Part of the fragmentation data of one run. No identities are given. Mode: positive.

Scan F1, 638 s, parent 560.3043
Mass:
131.0493 132.0529 145.1224 155.8336 184.0715 199.1483 201.1126 226.1806 235.0504 274.0014 289.2255 381.4131 429.9384 507.3432
Intensity:
50 34 100 33 31 45 89 31 31 34 34 33 31 30

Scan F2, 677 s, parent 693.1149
Mass:
120.0972 137.0969 167.1474 269.2471 282.7865 347.6544 353.9995 377.3052 486.5553 498.3793 505.3456 557.3885 592.6606 693.1147
Intensity:
5 5 5 6 5 5 5 5 5 5 7 6 5 100

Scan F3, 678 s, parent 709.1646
Mass:
84.9458 125.8718 138.0779 149.0757 180.9759 206.8284 326.0219 364.1347 412.4190 496.4091 534.3821 549.9237 610.5433 709.1649
Intensity:
2 2 2 2 2 2 2 3 2 2 3 3 2 100

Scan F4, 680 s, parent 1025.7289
Mass:
62.9925 105.0964 186.8452 196.0843 320.2184 441.8504 556.5240 707.4656 746.4020 759.4381 769.3649 769.4922 784.3593 1025.7262
Intensity:
2 2 1 2 2 2 2 2 2 2 2 2 2 100

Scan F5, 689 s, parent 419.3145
Mass:
54.8915 66.0358 71.0859 85.1007 115.9877 149.0227 241.7364 250.2695 257.9724 276.2854 419.3157
Intensity:
5 5 55 36 5 100 5 5 5 5 29

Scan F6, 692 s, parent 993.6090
Mass:
61.0254 62.9688 113.0885 118.8578 313.2360 456.0466 481.2721 493.5578 535.3233 645.4371 681.3646 735.4138 840.5932 993.6048
Intensity:
2 3 3 3 9 3 16 3 12 3 7 6 3 100

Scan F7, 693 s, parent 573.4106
Mass:
94.1071 119.8821 119.8921 131.9216 142.9372 177.9736 246.7522 275.1602 317.1724 358.1638 385.1768 492.3106 515.4399 573.4061
Intensity:
2 2 2 2 2 2 2 2 2 2 3 2 11 100

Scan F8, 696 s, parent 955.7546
Mass:
55.0790 78.9231 188.8495 193.1484 255.7644 256.1403 274.8751 321.2383 385.1784 657.5032 721.5849 843.3392 859.2789 955.7607
Intensity:
7 6 7 7 6 7 6 52 7 100 10 7 8 60

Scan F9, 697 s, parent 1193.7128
Mass:
129.8939 195.1710 201.1105 219.9440 313.2351 459.3192 497.5183 535.3185 624.0673 681.3673 745.3095 867.0978 1038.1760 1193.7083
Intensity:
7 7 10 7 18 7 7 11 7 20 8 7 8 100

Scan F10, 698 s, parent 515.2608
Mass:
123.0408 142.9378 395.3107 397.1959 515.2601
Intensity:
1 1 4 1 100

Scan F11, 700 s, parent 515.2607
Mass:
115.0252 123.0414 128.0518 131.8805 135.1518 137.0943 142.9383 152.0191 379.0189 395.3131 432.2415 457.4009 485.4039 515.2603
Intensity:
1 3 1 2 2 1 2 1 1 2 1 6 1 100

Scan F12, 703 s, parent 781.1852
Mass:
80.1161 114.9931 129.0776 201.0244 204.8553 257.2336 275.2101 311.3017 353.8865 465.0984 522.7425 622.7720 660.4611 781.1836
Intensity:
3 3 3 3 3 3 3 3 3 3 3 3 3 100

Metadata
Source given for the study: environmental samples
Mass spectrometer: LTQ Orbitrap Elite
Study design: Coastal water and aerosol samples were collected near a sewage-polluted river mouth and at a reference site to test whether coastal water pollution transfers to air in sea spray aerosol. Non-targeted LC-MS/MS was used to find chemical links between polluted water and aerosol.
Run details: material: sea spray aerosol on filter
Study: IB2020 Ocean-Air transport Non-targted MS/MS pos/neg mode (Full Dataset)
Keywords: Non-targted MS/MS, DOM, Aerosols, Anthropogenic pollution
